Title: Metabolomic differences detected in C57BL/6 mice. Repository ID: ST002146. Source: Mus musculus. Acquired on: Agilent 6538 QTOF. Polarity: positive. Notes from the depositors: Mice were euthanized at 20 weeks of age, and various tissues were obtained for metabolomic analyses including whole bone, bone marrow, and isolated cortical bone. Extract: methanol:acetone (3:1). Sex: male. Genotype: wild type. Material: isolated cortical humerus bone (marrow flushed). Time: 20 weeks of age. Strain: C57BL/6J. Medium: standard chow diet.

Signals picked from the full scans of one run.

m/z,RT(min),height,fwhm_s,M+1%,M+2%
453.172,7.72,1.7e3,8,-,-
211.138,7.72,1.6e3,16,-,-
107.056,7.75,2.8e3,27,-,-
289.119,7.75,1.5e3,41,-,-
189.154,7.77,9.1e3,19,16,-
339.945,7.77,1.7e3,19,-,-
164.139,7.77,1.5e3,20,-,-
391.174,7.79,5.5e3,15,-,-
392.172,7.79,1.5e3,12,-,-
479.112,7.79,1.4e3,18,-,-
178.884,7.82,2.5e3,37,-,-
434.185,7.82,1.6e3,5,-,-
280.020,7.82,1.5e3,38,-,-
204.884,7.84,4.7e3,79,-,-
116.947,7.84,1.9e3,25,-,-
135.053,7.84,1.6e3,14,-,-
144.990,7.84,1.5e3,20,-,-
721.383,7.86,2.4e3,11,74,-
654.290,7.86,1.4e3,34,-,-
338.919,7.88,1.7e3,33,-,-
238.997,7.91,1.1e4,33,11,-
714.394,7.91,3.2e3,7,76,-
214.136,7.91,2.5e3,50,-,-
322.946,7.91,2.1e3,31,-,-
483.927,7.93,6.0e3,8,61,-
223.030,7.93,4.4e3,30,-,-
130.998,7.93,1.9e3,59,-,-
323.971,7.93,1.4e3,16,-,-
143.995,7.95,4.8e3,84,-,-
134.887,7.95,3.2e3,18,-,-
172.861,7.95,1.9e3,12,-,-
141.953,7.97,5.7e3,121,-,-
245.013,7.97,4.8e3,34,-,-
254.965,7.97,3.8e3,26,-,-
743.397,7.97,1.7e3,8,74,-
221.874,7.97,1.6e3,78,-,-
192.859,7.97,1.5e3,20,-,-
324.886,7.97,1.4e3,19,-,-
120.933,8.00,8.8e3,31,-,-
162.916,8.00,3.0e3,112,-,-
208.986,8.00,2.2e3,14,-,-
743.387,8.00,2.0e3,18,-,-
186.100,8.07,2.5e3,15,-,-
499.264,8.09,3.2e3,7,-,-
736.406,8.09,2.7e3,5,-,-
433.113,8.09,1.5e3,10,-,-
197.886,8.11,1.6e3,29,-,-
646.326,8.13,3.3e3,8,88,-
690.787,8.13,2.4e3,8,-,-
765.404,8.13,1.7e3,11,-,-
665.296,8.16,5.0e3,8,70,-
186.105,8.16,3.4e3,54,-,-
657.309,8.16,3.2e3,11,60,-
673.276,8.16,2.0e3,10,94,-
157.079,8.16,1.9e3,12,-,-
190.846,8.16,1.5e3,29,-,-
510.187,8.18,1.9e3,12,-,-
229.085,8.18,1.5e3,30,-,-
532.170,8.20,1.2e4,11,30,-
120.964,8.20,5.6e3,48,-,-
185.095,8.20,2.7e3,16,-,-
574.124,8.20,2.6e3,26,-,-
104.954,8.20,1.8e3,30,-,-
147.087,8.22,5.6e3,252,-,-
152.115,8.22,4.3e3,129,-,-
159.965,8.22,1.7e3,80,-,-
217.103,8.25,4.1e3,44,-,-
268.040,8.25,1.5e3,18,-,-
513.271,8.27,5.1e3,14,54,-
142.974,8.29,3.5e3,84,-,-
220.880,8.29,2.4e3,19,-,-
140.919,8.29,2.0e3,18,-,-
236.851,8.32,2.1e3,86,-,-
125.984,8.34,2.9e3,65,-,-
128.956,8.36,2.2e3,12,-,-
114.955,8.38,5.3e3,93,-,-
246.857,8.38,1.9e3,75,-,-
172.856,8.38,1.8e3,44,-,-
107.947,8.43,6.7e3,230,-,-
153.064,8.43,5.2e3,12,-,-
112.046,8.43,4.6e3,30,-,-
193.928,8.43,3.4e3,7,-,-
527.951,8.45,4.2e3,8,-,-
526.298,8.45,2.4e3,10,-,-
423.133,8.45,1.4e3,11,-,-
140.915,8.47,1.7e3,27,-,-
161.101,8.50,1.6e3,46,-,-
349.176,8.50,1.5e3,8,-,-
238.992,8.54,2.0e3,7,-,-
132.899,8.54,1.6e3,113,-,-
175.915,8.56,3.7e3,125,-,-
128.960,8.56,3.2e3,27,-,-
143.991,8.59,3.3e3,7,-,-
193.923,8.59,2.8e3,10,-,-
138.965,8.59,1.5e3,15,-,-
213.881,8.59,1.4e3,14,-,-
164.925,8.61,1.9e3,80,-,-
387.201,8.61,1.7e3,15,-,-
285.271,8.61,1.6e3,45,-,-
542.627,8.63,4.9e3,10,81,-
153.060,8.66,4.7e3,11,-,-
139.100,8.66,3.1e3,11,-,-
305.154,8.66,2.2e3,61,-,-
198.121,8.68,2.6e3,38,-,-
197.891,8.68,1.6e3,71,-,-
244.072,8.70,2.5e3,26,-,-
114.955,8.72,4.8e3,104,-,-
141.957,8.75,3.7e3,10,-,-
229.080,8.75,1.4e3,10,-,-
113.961,8.77,1.2e4,238,-,-
557.299,8.79,3.9e3,8,107,-
555.650,8.81,1.9e3,10,-,-
149.935,8.84,1.9e3,114,-,-
111.943,8.86,5.5e3,15,-,-
116.970,8.86,2.2e3,16,-,-
134.891,8.88,4.6e3,135,-,-
139.100,8.88,2.5e3,10,-,-
305.148,8.88,2.1e3,23,-,-
166.128,8.91,2.7e3,48,-,-
139.104,8.91,2.2e3,10,-,-
103.053,8.91,1.8e3,16,-,-
295.147,8.91,1.7e3,27,-,-
213.886,8.91,1.5e3,35,-,-
120.968,8.93,4.7e3,11,-,-
153.060,8.93,3.1e3,25,-,-
112.954,8.95,7.6e3,101,-,-
133.072,8.95,1.4e3,57,-,-
572.308,8.97,3.3e3,7,-,-
231.905,8.97,3.0e3,112,-,-
201.883,8.97,2.2e3,64,-,-
140.915,8.97,2.1e3,23,-,-
138.961,8.97,1.4e3,10,-,-
104.951,9.00,1.4e3,8,-,-
126.961,9.02,4.3e3,27,-,-
245.095,9.02,1.7e3,15,-,-
289.119,9.02,1.4e3,19,-,-
128.948,9.04,2.0e3,10,-,-
158.946,9.04,1.4e3,15,-,-
204.889,9.06,2.2e3,26,-,-
212.140,9.09,2.6e3,18,-,-
194.932,9.09,1.4e3,22,-,-
198.125,9.09,1.4e3,29,-,-
161.977,9.11,1.4e3,33,-,-
123.962,9.13,4.7e3,26,-,-
586.649,9.13,2.8e3,7,75,-
172.861,9.13,1.7e3,25,-,-
217.097,9.18,3.6e3,20,-,-
110.941,9.20,5.1e3,112,-,-
111.513,9.22,8.3e3,15,-,-
174.874,9.22,3.2e3,25,-,-
186.100,9.22,2.6e3,12,-,-
323.127,9.22,2.4e3,20,-,-
147.476,9.22,1.8e3,8,-,-
301.146,9.22,1.4e3,22,-,-
135.919,9.25,8.7e3,8,-,-
296.062,9.25,8.2e3,8,-,-
342.058,9.25,5.6e3,8,-,-
605.173,9.25,4.9e3,4,-,-
359.045,9.25,4.8e3,8,-,-
128.960,9.25,4.7e3,15,-,-
622.162,9.25,4.2e3,8,-,-
237.987,9.25,2.3e3,10,-,-
348.072,9.25,2.2e3,8,-,-
162.943,9.25,2.1e3,7,-,-
312.021,9.25,2.1e3,10,-,-
242.126,9.25,1.8e3,14,-,-
167.503,9.25,1.7e3,12,-,-
673.159,9.25,1.6e3,7,-,-
358.031,9.25,1.6e3,10,-,-
285.276,9.25,1.5e3,41,-,-
153.486,9.25,1.5e3,8,-,-
394.027,9.25,1.4e3,8,-,-
190.846,9.27,1.7e3,31,-,-
601.329,9.29,2.8e3,7,106,-
186.105,9.31,2.6e3,23,-,-
153.064,9.31,2.3e3,11,-,-
161.101,9.31,2.0e3,22,-,-
200.852,9.34,1.7e3,20,-,-
104.951,9.34,1.4e3,8,-,-
112.046,9.36,2.3e3,40,-,-
217.103,9.38,3.8e3,76,-,-
172.856,9.38,2.3e3,18,-,-
213.881,9.38,1.6e3,25,-,-
152.901,9.40,3.9e3,142,-,-
108.957,9.43,5.7e3,117,-,-
143.995,9.43,3.4e3,69,-,-
162.916,9.43,2.3e3,120,-,-
616.001,9.43,1.9e3,5,-,-
116.947,9.43,1.7e3,22,-,-
191.072,9.43,1.4e3,22,-,-
295.147,9.45,1.7e3,42,-,-
102.127,9.47,5.4e3,65,-,-
206.050,9.47,2.1e3,23,-,-
158.946,9.50,1.7e3,29,-,-
212.140,9.52,2.6e3,61,-,-
305.148,9.52,2.2e3,18,-,-
166.128,9.54,2.8e3,42,-,-
153.064,9.54,1.7e3,26,-,-
137.041,9.56,5.7e3,23,-,-
116.102,9.56,1.6e3,27,-,-
